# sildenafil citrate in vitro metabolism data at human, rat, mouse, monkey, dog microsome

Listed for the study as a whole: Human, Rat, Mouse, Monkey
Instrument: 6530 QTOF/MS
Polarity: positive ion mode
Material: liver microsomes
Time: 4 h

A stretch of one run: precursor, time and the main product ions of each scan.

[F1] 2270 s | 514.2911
(455.1279, 0.382) / (441.1615, 0.347) / (399.1744, 0.669) / (398.8304, 0.323) / (362.7910, 0.477) / (347.1558, 0.714) / (317.9595, 0.788) / (312.1801, 0.477) / (307.2635, 0.319) / (259.1345, 0.476) / (255.1040, 0.337) / (223.1195, 0.682) / (211.1000, 0.644) / (209.0922, 0.577) / (195.0870, 0.610) / (161.1262, 0.880) / (161.0562, 0.709) / (151.1110, 0.843) / (136.0650, 0.656) / (123.1204, 0.757) / (121.0268, 0.552) / (100.0460, 1.000)

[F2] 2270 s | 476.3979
(461.1971, 0.105) / (449.1238, 0.201) / (341.8181, 0.191) / (340.8371, 0.104) / (323.8083, 0.103) / (310.2870, 0.325) / (309.2836, 1.000) / (281.1654, 0.096) / (226.8700, 0.167) / (218.9803, 0.220) / (213.0655, 0.211) / (205.0932, 0.120) / (195.0319, 0.153) / (187.0650, 0.241) / (179.1768, 0.143) / (179.0877, 0.220) / (161.1361, 0.129) / (155.0921, 0.097) / (138.0924, 0.102) / (138.0608, 0.132) / (137.1275, 0.123) / (137.0990, 0.116)

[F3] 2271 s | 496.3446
(417.2477, 0.124) / (416.7914, 0.064) / (402.7957, 0.055) / (368.2054, 0.073) / (353.1945, 0.165) / (342.8819, 0.086) / (335.8203, 0.046) / (299.0590, 0.082) / (288.8615, 0.067) / (245.0290, 0.085) / (237.0993, 0.052) / (208.8584, 0.081) / (188.9217, 0.050) / (186.0892, 0.092) / (185.0677, 0.049) / (184.0728, 1.000) / (169.0223, 0.066) / (151.1340, 0.051) / (137.0911, 0.205) / (125.1003, 0.049) / (111.0435, 0.043) / (104.1050, 0.649)

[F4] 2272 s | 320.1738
(258.8034, 0.154) / (202.9344, 0.305) / (188.9248, 0.301) / (186.9217, 0.175) / (184.9243, 0.193) / (179.9713, 0.122) / (170.9259, 0.130) / (162.1496, 0.131) / (160.9128, 0.158) / (156.9207, 0.280) / (149.9547, 0.209) / (142.9492, 0.275) / (140.9609, 0.307) / (134.9557, 0.210) / (132.9741, 0.150) / (129.9074, 0.130) / (128.8622, 0.132) / (116.9767, 0.232) / (114.9857, 0.275) / (101.0544, 0.413) / (100.9880, 0.248) / (100.0472, 1.000)

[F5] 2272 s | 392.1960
(304.8416, 0.236) / (288.9821, 0.271) / (288.9122, 0.289) / (282.8733, 0.737) / (280.8351, 0.251) / (274.8354, 0.885) / (271.8867, 0.354) / (270.8784, 0.229) / (259.8354, 0.244) / (225.1063, 0.345) / (213.0773, 0.485) / (191.0293, 0.589) / (190.9422, 0.371) / (180.8592, 0.272) / (174.8682, 0.230) / (150.0334, 0.386) / (122.0270, 0.366) / (116.9810, 0.249) / (115.0774, 0.397) / (113.9101, 0.687) / (109.0661, 0.289) / (100.0485, 1.000)

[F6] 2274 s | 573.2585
(573.2536, 1.000) / (543.1811, 0.020) / (503.2943, 0.029) / (501.2364, 0.070) / (445.1166, 0.026) / (439.1147, 0.033) / (438.2618, 0.015) / (360.1833, 0.020) / (343.1432, 0.173) / (330.8343, 0.026) / (327.8364, 0.016) / (322.7469, 0.024) / (313.1874, 0.018) / (290.8732, 0.016) / (271.1214, 0.016) / (263.1280, 0.016) / (212.8677, 0.032) / (176.0811, 0.029) / (153.9816, 0.036) / (131.0074, 0.023) / (112.0813, 0.014) / (102.0908, 0.025)

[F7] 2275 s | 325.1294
(262.8901, 0.470) / (252.8668, 0.310) / (244.8805, 0.262) / (221.8722, 0.194) / (220.9184, 1.000) / (220.0715, 0.153) / (217.9011, 0.276) / (213.9180, 0.533) / (202.9137, 0.537) / (194.8770, 0.196) / (184.8978, 0.172) / (178.9237, 0.207) / (170.8649, 0.471) / (161.9624, 0.338) / (156.9593, 0.191) / (153.8724, 0.298) / (151.8602, 0.197) / (129.0278, 0.493) / (128.9439, 0.171) / (126.9966, 0.452) / (126.8760, 0.163) / (118.9186, 0.307)

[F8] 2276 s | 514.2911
(416.8913, 0.176) / (370.7798, 0.254) / (363.1356, 0.173) / (362.9517, 0.462) / (352.7391, 0.210) / (326.8509, 0.377) / (302.9476, 0.200) / (297.2654, 0.378) / (282.1478, 0.431) / (275.0191, 0.314) / (267.1574, 0.237) / (242.9615, 0.520) / (217.1269, 0.184) / (202.9555, 0.191) / (181.1330, 0.397) / (172.9447, 0.312) / (157.0938, 0.200) / (136.0591, 0.383) / (133.0858, 0.729) / (123.0881, 0.303) / (105.0691, 0.664) / (100.0435, 1.000)

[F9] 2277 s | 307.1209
(286.8486, 0.294) / (262.8792, 0.349) / (233.0989, 0.420) / (220.9260, 0.570) / (218.0545, 0.389) / (217.0479, 0.470) / (202.9121, 0.853) / (175.0399, 0.445) / (174.0274, 0.650) / (172.9386, 0.401) / (171.1122, 0.502) / (147.0364, 0.344) / (146.9319, 0.635) / (146.0341, 0.754) / (145.0569, 0.303) / (142.0638, 0.750) / (140.9606, 0.340) / (124.9145, 0.425) / (123.9482, 0.452) / (120.0930, 0.618) / (118.9166, 1.000) / (110.9039, 0.321)

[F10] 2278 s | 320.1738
(244.8766, 1.000) / (220.9234, 0.397) / (217.0656, 0.131) / (203.0438, 0.249) / (202.9913, 0.098) / (202.9505, 0.089) / (189.9313, 0.103) / (188.7825, 0.110) / (188.1113, 0.197) / (184.8927, 0.149) / (181.0975, 0.266) / (171.0711, 0.253) / (160.9614, 0.132) / (160.9050, 0.096) / (155.9648, 0.425) / (152.9149, 0.173) / (151.0490, 0.180) / (140.9606, 0.257) / (137.9604, 0.159) / (125.0627, 0.189) / (101.0513, 0.303) / (100.0477, 0.578)

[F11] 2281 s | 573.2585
(573.2594, 1.000) / (552.7872, 0.051) / (502.2306, 0.107) / (446.8157, 0.027) / (440.3294, 0.028) / (424.7348, 0.048) / (410.8035, 0.051) / (392.8240, 0.033) / (345.1304, 0.025) / (343.1421, 0.212) / (307.0273, 0.027) / (282.1676, 0.042) / (281.1324, 0.033) / (269.0115, 0.068) / (263.1820, 0.061) / (234.0798, 0.033) / (199.1084, 0.070) / (184.0059, 0.077) / (179.0654, 0.095) / (166.2112, 0.030) / (159.1163, 0.046) / (134.0984, 0.058)

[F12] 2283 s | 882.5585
(847.4592, 0.392) / (707.6573, 0.281) / (686.4026, 0.316) / (668.3410, 0.436) / (467.2513, 0.288) / (456.2079, 0.390) / (449.2529, 0.308) / (430.1700, 0.327) / (387.1859, 0.520) / (327.1980, 0.313) / (309.1832, 0.343) / (197.1293, 0.471) / (193.0931, 0.304) / (189.0837, 0.504) / (169.0952, 0.380) / (143.0830, 0.452) / (141.0987, 0.547) / (136.0772, 1.000) / (129.1017, 0.667) / (121.0825, 0.333) / (110.0727, 0.474) / (102.0533, 0.326)
